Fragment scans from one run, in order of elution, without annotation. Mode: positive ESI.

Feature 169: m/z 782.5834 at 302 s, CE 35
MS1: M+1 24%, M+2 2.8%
  Ion m/z         I
 398.3079       203
 414.0593       196
 416.3988       173
 430.3740       209
 502.4083       426
 520.7129       527
 538.2921       192
 554.3238       397
 574.4858       260
 588.3459       171
 612.9029       160
 670.9804       178
 681.6411       423
 692.4672       257
 708.4697       263
 711.2180       159
 712.8275       158
 719.0830       195
 722.7508       300
 723.5515       305
 735.7798      1000
 736.6390       544
 746.3651       199
 754.4224       250
 763.7231       509
 764.6910       574
 766.6188       765
 772.9432       206

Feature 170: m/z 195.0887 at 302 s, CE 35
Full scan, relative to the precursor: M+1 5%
  Ion m/z         I
 137.9758      1000

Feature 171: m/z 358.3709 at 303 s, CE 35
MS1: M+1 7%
  Ion m/z         I
 286.2061        43
 298.2467       201
 317.0059        74
 329.0744        54
 330.9536        50
 335.0059        42
 340.3847      1000

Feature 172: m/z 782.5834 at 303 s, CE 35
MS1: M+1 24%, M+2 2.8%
  Ion m/z         I
 317.3452       232
 394.8123       246
 505.5993       261
 527.0281       319
 537.9742       174
 691.7405       165
 708.6049       406
 727.6140       262
 734.1667       239
 737.7518       781
 738.5144       882
 739.3099       449
 744.3246       521
 745.7144       550
 748.4604       565
 751.2745       363
 757.4109       239
 760.6801       651
 762.5291       610
 763.3900      1000
 766.3195       116
 770.1141       232
 774.9008       188
 779.0887       514

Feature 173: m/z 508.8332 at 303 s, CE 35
  Ion m/z         I
 146.9939        97
 196.1801        81
 221.8186        84
 269.9289        87
 278.7506        81
 312.7794        76
 328.3984       132
 334.0384       129
 392.1309       135
 404.4127       185
 419.0483       140
 421.2003       132
 429.3702       109
 434.4008       182
 455.5434       156
 464.3707        86
 473.7202       116
 481.9308       343
 485.3204       307
 486.2946       152
 487.0725       316
 490.3016       655
 491.2226      1000
 495.3216       269
 497.1027       898
 499.1754       338
 501.4796       163
 503.4853       104

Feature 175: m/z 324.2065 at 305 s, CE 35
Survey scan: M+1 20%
  Ion m/z         I
 268.1715      1000

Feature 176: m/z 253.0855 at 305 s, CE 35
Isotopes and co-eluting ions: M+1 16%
  Ion m/z         I
 102.9456        51
 129.0670        64
 151.0913      1000
 152.0792        44
 166.0038        55
 177.0910        40
 182.0625        45
 184.9512        78
 194.9787       302
 197.1105       214
 207.1301        94
 211.9579       563
 225.1658       262
 235.2227       428
 238.1630       115

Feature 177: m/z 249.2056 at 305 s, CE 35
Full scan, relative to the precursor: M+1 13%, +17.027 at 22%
  Ion m/z         I
 100.8803        50
 114.9003       337
 116.9811       115
 172.9310      1000
 175.1691        56
 203.1714       129
 221.2014        54
 231.1352       137

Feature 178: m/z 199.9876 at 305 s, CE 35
  Ion m/z         I
 158.8346      1000

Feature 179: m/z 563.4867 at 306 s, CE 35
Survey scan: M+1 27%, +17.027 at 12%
  Ion m/z         I
 197.1125       145
 232.8561       156
 251.0800        52
 254.0423        62
 255.0941       744
 283.3302       346
 290.9407       112
 301.0860        56
 312.3694       722
 313.2341      1000
 329.0649       251
 369.7178       114
 370.9958       566
 377.1936       128
 422.7070       117
 447.0479       101
 457.8596        78
 504.4341        90
 518.0494        89
 521.9105       457
 522.9703       472
 531.7857       106
 534.7184       100
 543.9797       302
 544.7424       425
 545.5169       269
 546.5557       214

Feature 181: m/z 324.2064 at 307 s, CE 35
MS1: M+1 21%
  Ion m/z         I
 268.1021      1000

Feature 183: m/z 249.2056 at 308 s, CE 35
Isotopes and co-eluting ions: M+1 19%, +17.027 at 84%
  Ion m/z         I
 100.9518        77
 114.8842       413
 116.9164       134
 143.9857        81
 172.9862      1000
 174.9805       101
 203.0421       232
 220.9332        81
 231.1299       160

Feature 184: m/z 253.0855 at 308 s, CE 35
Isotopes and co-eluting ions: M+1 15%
  Ion m/z         I
  88.8996        41
 103.0288        45
 128.9876       147
 133.0709        93
 147.0784        58
 151.0220      1000
 167.1303        67
 171.0142        83
 179.0105        43
 185.1326        43
 191.1798        45
 195.1466       369
 197.1060       250
 207.1239       153
 208.0566        88
 208.9534        66
 210.9561       206
 211.9620       790
 217.2397        64
 225.1559       305
 235.1264       768
 238.0722        90

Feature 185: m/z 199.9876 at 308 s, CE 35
  Ion m/z         I
 158.9452      1000

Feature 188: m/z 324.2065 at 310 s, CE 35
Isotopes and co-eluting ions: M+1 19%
  Ion m/z         I
 268.1078      1000

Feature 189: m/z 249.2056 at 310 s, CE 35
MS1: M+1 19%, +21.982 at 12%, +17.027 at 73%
  Ion m/z         I
 101.0658        48
 114.9533       366
 116.9357       136
 173.0370      1000
 175.0210        74
 193.1824        43
 203.1047       158
 220.9353        98
 230.9785       254

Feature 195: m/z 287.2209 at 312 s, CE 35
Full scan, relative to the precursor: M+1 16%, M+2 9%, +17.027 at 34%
  Ion m/z         I
 124.9338        62
 160.9738        59
 162.9891        83
 174.7958       176
 197.0508        51
 198.9703       107
 203.0537       420
 213.1351        47
 214.1680        49
 223.0681       262
 224.9730       187
 228.9499        62
 231.0586        67
 240.9369       160
 242.2211       101
 245.9915       176
 251.3172        56
 259.1698       167
 268.2920       900
 269.2605      1000
 270.2255        97

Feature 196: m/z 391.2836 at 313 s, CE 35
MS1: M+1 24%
  Ion m/z         I
 148.9332      1000
 149.9579       504
 166.9037       294
 167.8957       108
 236.9761        42
 260.0583        76
 261.1807        99
 278.8861       193
 279.9832       310
 320.1385        41
 364.4516        64
 368.8847        53
 374.2343       144

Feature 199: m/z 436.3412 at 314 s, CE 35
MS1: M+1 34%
  Ion m/z         I
 390.9425      1000

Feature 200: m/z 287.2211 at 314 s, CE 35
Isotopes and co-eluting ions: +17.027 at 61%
  Ion m/z         I
 110.9821        51
 120.8523        88
 123.0436        55
 124.9541        93
 147.1481        82
 149.1192        93
 154.1110        51
 159.0016        73
 163.1093       108
 175.0620       200
 186.9872        86
 189.1499        98
 201.0369        99
 202.9523       545
 224.9889       431
 228.1864        73
 229.1935       119
 240.9159       141
 242.0496        91
 244.1434        57
 245.8553       441
 251.0089        59
 255.0471        68
 258.2651        59
 259.1342       240
 260.0248        87
 269.1988      1000
 272.2448        68

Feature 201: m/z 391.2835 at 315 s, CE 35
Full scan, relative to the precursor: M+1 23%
  Ion m/z         I
 120.9640        67
 149.0023      1000
 150.0326       617
 166.9962       388
 168.0066       142
 260.0407        67
 261.3293       118
 278.9095       410
 280.0144       363
 336.1647        48
 345.9276        53
 350.9626       141
 374.1647        53
 375.2160        56

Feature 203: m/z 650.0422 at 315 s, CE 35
  Ion m/z         I
 365.3704       694
 366.4275       700
 369.8877       624
 478.3740       485
 537.7943       763
 558.0093       451
 563.5252       967
 575.3345       417
 590.7767      1000
 603.1977       314
 608.5497       588
 632.0075       658
 634.2274       945

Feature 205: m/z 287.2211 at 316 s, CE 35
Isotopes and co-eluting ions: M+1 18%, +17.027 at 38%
  Ion m/z         I
 108.9106        73
 110.8820        57
 124.9909       147
 132.8657        86
 148.9416        96
 153.1897       111
 159.0824        63
 160.9154        78
 174.9464       110
 183.0063        53
 186.9290        49
 199.2170       197
 201.0562       131
 203.0581       846
 211.0036        78
 212.1507        49
 213.1880        47
 222.9244       150
 225.0748       217
 229.2858        47
 231.1283        66
 240.9623       229
 242.1934        55
 243.9850        45
 245.1608       218
 245.9716       255
 269.3093      1000
 270.3159       127

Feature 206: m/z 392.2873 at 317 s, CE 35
  Ion m/z         I
 149.0010      1000
 149.9283       417
 167.0608       178
 167.9785       136
 278.9174       150
 279.9634       319
 346.1094        60
 374.1516        68

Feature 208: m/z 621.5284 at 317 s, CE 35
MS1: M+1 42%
  Ion m/z         I
 196.8534       185
 255.1796       422
 291.1638       113
 312.8659      1000
 368.6618        93
 370.8380       409
 429.2164       185
 447.2698       165
 450.0508        66
 517.3315       422

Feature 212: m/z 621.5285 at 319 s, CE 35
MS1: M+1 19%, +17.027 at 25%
  Ion m/z         I
 197.1061       400
 255.0186      1000
 312.8838       263
 355.4208       400
 357.1374       138
 371.3788       578
 447.1375       202
 492.0295       307
 495.7518       608
 549.6307       455
 577.4473       471
 585.7298       159
 603.5164       625
 604.1786       334

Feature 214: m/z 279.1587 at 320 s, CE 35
  Ion m/z         I
  94.9698        57
 148.9554       393
 167.0041       167
 176.9960        86
 193.0344        53
 201.1853        44
 204.8766      1000
 221.2067        67
 223.0779       105
 235.0605        46
 237.1942        93
 237.9177        67
 243.2232        46
 251.2375        70
 261.2712       428

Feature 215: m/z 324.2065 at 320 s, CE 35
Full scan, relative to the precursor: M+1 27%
  Ion m/z         I
 268.1480       739
 269.1523      1000

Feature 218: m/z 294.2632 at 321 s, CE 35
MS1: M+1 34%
  Ion m/z         I
 249.0202      1000
 252.9293        77
 276.1533        55

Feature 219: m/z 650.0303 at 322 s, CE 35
  Ion m/z         I
 241.2206       246
 407.1367       381
 566.4891       719
 575.4864       299
 588.9337       300
 593.2603      1000
 596.5762       440
 611.7539       381
 631.5602       677

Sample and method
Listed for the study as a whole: Petroselinum crispum, blank sample
Instrument: LTQ-FT (Thermo Fisher Scientific)
Run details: organism: Petroselinum crispum; cultivar: Paramount; tissue: shoot; treatment: greenhouse grown, 34S labeled
Dataset: LC-MS analysis of parsley
